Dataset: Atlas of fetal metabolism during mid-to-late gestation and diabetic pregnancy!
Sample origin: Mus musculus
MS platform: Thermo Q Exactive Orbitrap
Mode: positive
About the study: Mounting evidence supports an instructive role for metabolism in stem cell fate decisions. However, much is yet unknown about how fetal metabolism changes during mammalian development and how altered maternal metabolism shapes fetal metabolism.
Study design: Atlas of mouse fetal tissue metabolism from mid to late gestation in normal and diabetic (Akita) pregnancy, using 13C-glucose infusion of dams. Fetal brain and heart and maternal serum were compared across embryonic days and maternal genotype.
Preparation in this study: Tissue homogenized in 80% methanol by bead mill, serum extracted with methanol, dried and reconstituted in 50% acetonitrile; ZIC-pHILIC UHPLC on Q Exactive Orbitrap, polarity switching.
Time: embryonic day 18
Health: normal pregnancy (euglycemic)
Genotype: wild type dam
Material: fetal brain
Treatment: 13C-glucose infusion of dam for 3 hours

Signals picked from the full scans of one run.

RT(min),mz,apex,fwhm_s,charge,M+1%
22.52,137.080,5.4e3,149,-,-
22.52,267.975,5.2e3,125,-,-
22.52,341.937,4.5e3,38,-,-
22.57,164.066,1.5e5,208,1,5
22.57,123.040,1.0e5,201,1,13
22.57,166.046,9.0e4,218,1,11
22.57,182.023,5.7e4,225,-,-
22.57,141.050,5.1e4,194,-,-
22.57,135.066,4.3e4,228,-,-
22.57,140.997,1.6e4,167,-,-
22.57,157.028,1.2e4,180,-,-
22.57,143.070,6.2e3,211,-,-
22.57,180.086,5.8e3,146,-,-
22.57,219.988,5.3e3,142,-,-
22.63,137.983,4.9e4,160,-,-
22.63,122.006,4.9e4,163,-,-
22.63,162.929,3.4e4,163,-,-
22.63,275.090,2.8e4,155,-,-
22.63,212.108,2.3e4,211,-,-
22.63,195.977,2.1e4,145,-,-
22.63,136.949,2.1e4,156,-,-
22.63,282.972,1.8e4,160,-,-
22.63,239.963,1.4e4,153,-,-
22.63,200.931,1.0e4,118,-,-
22.63,304.935,8.8e3,142,-,-
22.63,143.048,8.8e3,160,-,-
22.63,261.945,8.1e3,153,-,-
22.63,312.999,7.6e3,132,-,-
22.63,220.919,7.0e3,146,-,-
22.63,156.990,4.7e3,21,-,-
22.69,186.943,6.0e4,163,-,-
22.69,120.972,5.1e4,163,-,-
22.69,202.921,4.5e4,160,-,-
22.69,274.056,3.4e4,152,-,-
22.69,203.955,3.2e4,163,-,-
22.69,290.033,2.7e4,135,-,-
22.69,291.067,2.2e4,156,-,-
22.69,163.032,2.0e4,163,-,-
22.69,268.892,1.6e4,156,-,-
22.69,96.957,1.5e4,156,-,-
22.69,356.004,1.5e4,31,-,-
22.69,188.941,7.6e3,153,-,-
22.69,208.154,5.5e3,69,-,-
22.74,128.953,9.4e4,180,-,-
22.74,212.130,5.3e4,51,-,-
22.80,214.098,8.4e4,221,-,-
22.80,212.084,8.0e4,228,-,-
22.80,212.086,7.8e4,228,-,-
22.80,212.061,7.2e4,44,-,-
22.80,212.105,6.7e4,204,-,-
22.80,212.011,6.5e4,17,-,-
22.80,256.058,5.6e4,68,-,-
22.80,401.246,4.4e4,27,-,-
22.80,215.093,3.9e4,228,-,-
22.80,212.081,3.2e4,86,-,-
22.80,212.033,2.4e4,51,-,-
22.80,297.959,2.4e4,176,-,-
22.80,212.116,2.2e4,30,-,-
22.80,418.891,1.9e4,65,-,-
22.80,296.050,1.5e4,34,-,-
22.80,287.221,1.5e4,33,-,-
22.80,482.403,1.5e4,30,-,-
22.80,173.128,1.5e4,238,-,-
22.80,126.052,1.4e4,20,-,-
22.80,340.040,1.2e4,30,-,-
22.80,452.393,1.2e4,13,-,-
22.80,223.063,9.1e3,17,-,-
22.80,202.068,8.9e3,152,-,-
22.86,432.236,1.0e5,23,1,30
22.86,415.210,6.6e4,20,1,36
22.86,304.247,5.2e4,27,-,-
22.86,212.176,5.1e4,68,-,-
22.86,213.094,4.9e4,27,-,-
22.86,315.252,3.9e4,20,-,-
22.86,258.205,3.4e4,20,-,-
22.86,351.936,3.1e4,145,-,-
22.86,212.053,2.9e4,13,-,-
22.86,288.252,2.9e4,23,-,-
22.86,212.075,2.3e4,34,-,-
22.86,374.902,2.3e4,30,-,-
22.86,438.377,2.2e4,23,-,-
22.86,346.980,2.2e4,152,-,-
22.86,353.205,2.2e4,27,-,-
22.86,306.299,2.0e4,13,-,-
22.86,177.127,1.8e4,17,-,-
22.86,331.001,1.7e4,20,-,-
22.86,166.086,1.7e4,30,-,-
22.86,293.221,1.5e4,17,-,-
22.86,246.195,1.4e4,17,-,-
22.86,212.111,1.4e4,134,-,-
22.86,283.262,1.3e4,17,-,-
22.86,408.367,1.3e4,17,-,-
22.86,388.210,1.3e4,17,-,-
22.86,348.309,1.2e4,13,-,-
22.86,364.341,1.1e4,13,-,-
22.86,239.127,1.1e4,13,-,-
22.86,190.143,9.3e3,441,-,-
22.86,241.216,9.1e3,17,-,-
22.86,229.179,9.0e3,13,-,-
22.86,216.159,8.7e3,17,-,-
22.91,149.023,1.8e5,20,1,9
22.91,290.268,1.5e5,23,1,18
22.91,447.913,1.1e5,20,-,-
22.91,449.910,9.1e4,17,-,-
22.91,430.886,9.1e4,17,-,-
22.91,278.210,9.0e4,20,1,19
22.91,432.883,7.2e4,20,-,-
22.91,205.085,5.9e4,20,-,-
22.91,327.007,5.6e4,27,-,-
22.91,235.080,5.5e4,34,-,-
22.91,445.916,5.3e4,20,-,-
22.91,330.169,5.2e4,24,1,24
22.91,272.257,5.2e4,20,-,-
22.91,329.004,5.0e4,27,-,-
22.91,405.198,4.9e4,27,-,-
22.91,332.278,4.6e4,20,-,-
22.91,428.889,4.6e4,17,-,-
22.91,295.237,4.5e4,20,-,-
22.91,258.242,3.9e4,20,-,-
22.91,406.221,3.8e4,23,1,27
22.91,300.288,3.8e4,17,-,-
22.91,451.907,3.7e4,17,-,-
22.91,214.179,3.6e4,24,-,-
22.91,256.226,3.2e4,20,-,-
22.91,381.296,3.1e4,17,-,-
22.91,330.216,3.1e4,23,-,-
22.91,244.226,2.9e4,20,-,-
22.91,423.247,2.9e4,23,-,-
22.91,434.880,2.9e4,17,-,-
22.91,211.169,2.8e4,24,-,-
22.91,318.299,2.7e4,20,-,-
22.91,353.265,2.6e4,13,-,-
22.91,297.159,2.6e4,27,-,-
22.91,267.205,2.4e4,20,-,-
22.91,227.211,2.2e4,27,-,-
22.91,274.993,2.2e4,183,-,-
22.91,222.148,2.2e4,17,-,-
22.91,376.340,2.2e4,13,-,-
22.91,336.325,2.2e4,20,-,-
22.91,240.195,2.0e4,13,-,-
22.91,316.283,2.0e4,23,-,-
22.91,249.184,2.0e4,20,-,-
22.91,232.190,2.0e4,24,-,-
22.91,394.351,1.9e4,27,-,-
22.91,227.200,1.8e4,20,-,-
22.91,174.148,1.8e4,27,-,-
22.91,286.200,1.8e4,27,-,-
22.91,310.200,1.8e4,20,-,-
22.91,226.179,1.8e4,24,-,-
22.91,350.325,1.8e4,20,-,-
22.91,375.936,1.7e4,30,-,-
22.91,545.997,1.7e4,24,-,-
22.91,262.237,1.7e4,17,-,-
22.91,162.112,1.7e4,30,-,-
22.91,160.133,1.6e4,190,-,-
22.91,243.137,1.6e4,30,-,-
22.91,286.273,1.6e4,17,-,-
22.91,328.201,1.5e4,17,-,-
22.91,163.075,1.5e4,30,-,-
22.91,230.210,1.4e4,13,-,-
22.91,299.257,1.4e4,23,-,-
22.91,201.159,1.4e4,23,-,-
22.91,284.196,1.4e4,33,-,-
22.91,378.899,1.4e4,27,-,-
22.91,201.184,1.3e4,24,-,-
22.91,257.221,1.3e4,17,-,-
22.91,251.127,1.3e4,13,-,-
22.91,212.069,1.2e4,41,-,-
22.91,294.205,1.1e4,13,-,-
22.91,270.242,1.1e4,13,-,-
22.91,370.980,1.1e4,34,-,-
22.91,188.164,1.1e4,24,-,-
22.91,373.944,1.1e4,27,-,-
22.91,225.184,1.0e4,13,-,-
22.91,452.879,1.0e4,13,-,-
22.91,237.184,1.0e4,13,-,-
22.91,135.116,9.8e3,34,-,-
22.91,147.080,9.5e3,23,-,-
22.91,366.209,8.6e3,17,-,-
22.96,238.179,1.3e5,20,1,15
22.96,256.262,1.1e5,17,1,20
22.96,383.216,9.9e4,27,1,21
22.96,117.070,9.6e4,24,-,-
22.96,250.179,9.6e4,24,1,14
22.96,158.153,7.8e4,24,-,-
22.96,228.231,7.3e4,20,-,-
22.96,200.164,5.3e4,27,-,-
22.96,200.200,5.3e4,17,-,-
22.96,172.169,4.6e4,20,-,-
22.96,186.185,3.8e4,20,-,-
22.96,680.477,3.2e4,20,1,35
22.96,370.232,2.8e4,27,-,-
22.96,214.216,2.7e4,13,-,-
22.96,355.367,2.7e4,17,-,-
22.96,196.080,2.5e4,47,-,-
22.96,212.014,2.4e4,40,-,-
22.96,231.116,2.3e4,190,-,-
22.96,261.158,2.2e4,27,-,-
22.96,198.185,2.2e4,24,-,-
22.96,216.195,2.2e4,24,-,-
22.96,224.200,2.1e4,17,-,-
22.96,313.189,2.1e4,17,-,-
22.96,251.175,2.0e4,13,-,-
22.96,219.098,1.9e4,20,-,-
22.96,225.195,1.9e4,24,-,-
22.96,284.294,1.8e4,33,-,-
22.96,241.085,1.8e4,27,-,-
22.96,144.138,1.8e4,30,-,-
22.96,255.231,1.7e4,23,-,-
22.96,194.153,1.7e4,20,-,-
22.96,156.138,1.6e4,27,-,-
22.96,161.096,1.6e4,23,-,-
22.96,335.156,1.6e4,27,-,-
22.96,193.158,1.5e4,24,-,-
22.96,212.078,1.5e4,170,-,-
22.96,336.179,1.4e4,24,-,-
22.96,182.117,1.4e4,27,-,-
22.96,234.184,1.4e4,20,-,-
22.96,327.076,1.3e4,13,-,-
22.96,450.009,1.3e4,47,-,-
22.96,270.278,1.2e4,17,-,-
22.96,223.168,1.1e4,13,-,-
22.96,170.153,1.1e4,17,-,-
22.96,221.016,1.0e4,30,-,-
23.02,249.195,1.3e5,20,1,14
23.02,219.047,6.2e4,27,-,-
23.02,181.133,6.1e4,17,-,-
23.02,212.127,4.7e4,28,-,-
23.02,220.169,4.7e4,20,-,-
23.02,210.185,4.4e4,17,-,-
23.02,188.957,3.6e4,23,-,-
23.02,190.957,3.6e4,23,-,-
23.02,151.086,3.2e4,23,-,-
23.02,180.101,2.6e4,30,-,-
23.02,165.102,1.9e4,20,-,-
23.02,433.355,1.8e4,20,-,-
23.02,226.122,1.6e4,14,-,-
23.02,162.091,1.6e4,27,-,-
23.02,154.122,1.4e4,20,-,-
23.02,230.117,1.4e4,30,-,-
23.02,247.179,1.2e4,13,-,-
23.02,119.085,1.1e4,30,-,-
23.02,222.184,1.0e4,13,-,-
23.02,166.122,1.0e4,23,-,-
23.02,137.132,8.0e3,269,-,-
23.08,220.132,1.1e5,20,1,14
23.08,202.122,8.9e4,17,-,-
23.08,169.133,8.2e4,27,-,-
23.08,236.200,2.4e4,14,-,-
23.08,195.185,1.8e4,13,-,-
23.08,614.569,1.0e4,35,-,-
23.08,179.117,8.4e3,38,-,-
23.13,158.096,3.3e4,17,-,-
23.13,181.169,2.1e4,13,-,-
23.13,132.076,1.9e4,100,-,-
23.13,147.076,1.9e4,128,-,-
23.13,139.123,8.9e3,14,-,-
23.13,313.320,8.9e3,17,-,-
23.19,218.211,7.2e4,20,-,-
23.19,144.080,2.0e4,20,-,-
23.19,226.158,1.9e4,17,-,-
23.19,195.112,1.5e4,34,-,-
23.19,219.148,8.9e3,57,-,-
23.19,210.929,6.1e3,108,-,-
23.25,122.060,4.6e4,28,-,-
23.25,138.066,1.9e4,48,-,-
23.25,184.169,1.7e4,38,-,-
23.25,147.055,6.4e3,21,-,-
23.25,230.916,6.4e3,61,-,-
23.25,224.907,5.6e3,108,-,-
23.25,234.090,5.2e3,18,-,-
23.25,89.071,4.6e3,57,-,-
23.25,187.143,4.2e3,54,-,-
23.31,198.055,8.5e3,14,-,-
23.36,212.059,2.4e4,28,-,-
23.36,308.090,1.0e4,136,-,-
23.36,164.970,1.0e4,150,-,-
23.36,642.600,7.1e3,39,-,-
23.42,136.112,9.2e3,39,-,-
23.49,183.017,4.7e3,83,-,-
23.54,298.345,6.9e3,46,-,-
23.54,151.032,5.7e3,25,-,-
23.61,270.314,8.4e3,43,-,-
23.61,156.990,7.4e3,47,-,-
23.61,140.070,3.7e3,40,-,-
23.66,224.090,4.2e3,61,-,-
23.66,183.992,4.2e3,36,-,-
23.72,178.986,5.1e4,143,-,-
23.72,202.963,1.0e4,150,-,-
23.72,139.987,4.3e3,69,-,-
23.79,154.990,5.1e4,25,-,-
23.79,196.016,2.0e4,18,-,-
23.79,186.952,1.5e4,167,-,-
23.79,169.001,1.3e4,132,-,-
23.79,194.153,9.8e3,51,-,-
23.79,113.964,6.4e3,29,-,-
23.79,198.008,6.3e3,140,-,-
23.79,322.035,5.8e3,112,-,-
23.79,196.994,5.7e3,94,-,-
23.79,137.024,3.9e3,58,-,-
23.79,166.966,3.7e3,47,-,-
23.84,200.967,2.7e4,160,-,-
23.84,242.283,2.4e4,57,1,19
23.84,214.252,2.2e4,65,-,-
23.84,181.996,1.1e4,146,-,-
23.84,212.114,9.4e3,40,-,-
23.84,188.947,6.2e3,119,-,-
23.84,171.120,5.6e3,43,-,-
23.84,373.023,5.6e3,90,-,-
23.84,181.014,5.0e3,91,-,-
23.84,216.941,4.8e3,76,-,-
23.91,193.001,1.1e5,143,1,6
23.91,214.983,1.9e4,178,-,-
23.91,216.978,7.3e3,147,-,-
23.91,170.997,5.8e3,119,-,-
23.96,210.028,1.6e4,129,-,-
24.03,180.981,1.9e4,146,-,-
24.03,207.017,1.6e4,126,-,-
24.03,196.012,1.5e4,160,-,-
24.03,212.024,7.0e3,192,-,-
24.03,366.072,5.8e3,90,-,-
24.09,194.997,4.4e4,143,-,-
24.09,209.012,6.2e3,76,-,-
24.09,199.132,4.5e3,69,-,-
24.09,170.081,3.8e3,54,-,-
24.15,393.284,3.7e3,26,-,-
24.27,244.262,5.0e3,29,-,-
24.33,212.176,2.4e4,40,-,-
24.33,136.105,4.5e3,44,-,-
24.33,217.081,4.4e3,104,-,-
24.33,239.236,4.0e3,29,-,-
24.33,452.392,3.8e3,33,-,-
24.39,110.060,4.3e3,83,-,-
24.45,91.054,5.8e3,29,-,-
24.45,254.149,3.9e3,86,-,-
24.51,211.143,4.4e3,86,-,-
24.51,179.106,4.4e3,107,-,-
24.57,327.076,5.0e3,29,-,-
24.57,129.066,4.5e3,51,-,-
24.57,223.168,4.5e3,119,-,-
24.63,241.179,4.7e3,86,-,-
24.63,246.169,4.1e3,26,-,-
24.69,205.143,4.5e3,90,-,-
24.69,371.314,3.7e3,65,-,-
24.75,198.148,5.4e3,61,-,-
24.75,229.126,5.3e3,143,-,-
24.75,309.179,4.5e3,40,-,-
24.75,241.144,4.2e3,146,-,-
24.75,154.122,4.2e3,43,-,-
24.75,306.299,3.9e3,47,-,-
24.81,323.168,4.8e3,171,-,-
24.81,209.153,4.5e3,111,-,-
24.81,230.916,4.3e3,36,-,-
24.81,180.112,3.8e3,22,-,-
24.87,218.109,4.8e3,29,-,-
24.87,245.210,4.7e3,51,-,-
24.87,199.096,4.6e3,39,-,-
24.87,211.096,4.2e3,54,-,-
24.87,122.096,3.8e3,39,-,-
24.99,212.118,6.9e3,57,-,-
24.99,258.278,5.7e3,46,-,-
24.99,324.143,4.4e3,32,-,-
24.99,137.024,3.7e3,25,-,-
25.05,243.194,5.2e3,199,-,-
25.05,226.159,5.1e3,32,-,-
25.05,238.199,4.9e3,79,-,-
25.05,134.081,4.3e3,46,-,-
25.05,142.026,4.1e3,21,-,-
25.11,212.013,2.1e4,36,-,-
25.11,409.243,6.6e3,185,-,-
25.11,201.148,4.9e3,129,-,-
25.11,240.135,4.6e3,39,-,-
25.11,136.104,4.1e3,60,-,-
25.11,229.179,4.0e3,76,-,-
25.11,361.174,3.8e3,36,-,-
25.17,212.131,1.8e4,32,-,-
25.17,171.102,5.9e3,46,-,-
25.17,202.122,4.3e3,21,-,-
25.17,195.113,4.1e3,35,-,-
25.23,394.044,6.5e3,247,-,-
25.29,341.217,6.6e3,178,-,-
25.29,245.210,5.1e3,21,-,-
25.29,138.091,4.5e3,108,-,-
25.29,232.190,4.1e3,28,-,-
25.34,230.247,6.2e4,46,1,13
25.34,212.174,2.6e4,52,-,-
25.34,194.153,1.1e4,63,-,-
25.34,135.116,7.0e3,63,-,-
25.34,240.122,4.9e3,28,-,-
25.34,155.081,4.8e3,24,-,-
25.34,161.117,4.7e3,166,-,-
25.40,231.158,5.2e3,132,-,-
25.40,410.182,4.8e3,116,-,-
25.40,309.179,4.7e3,39,-,-
25.52,319.165,4.4e3,111,-,-
25.52,218.110,4.1e3,21,-,-
25.58,212.059,2.8e4,105,-,-
25.58,110.060,5.2e3,53,-,-
25.58,135.080,5.1e3,167,-,-
25.58,269.210,4.9e3,60,-,-
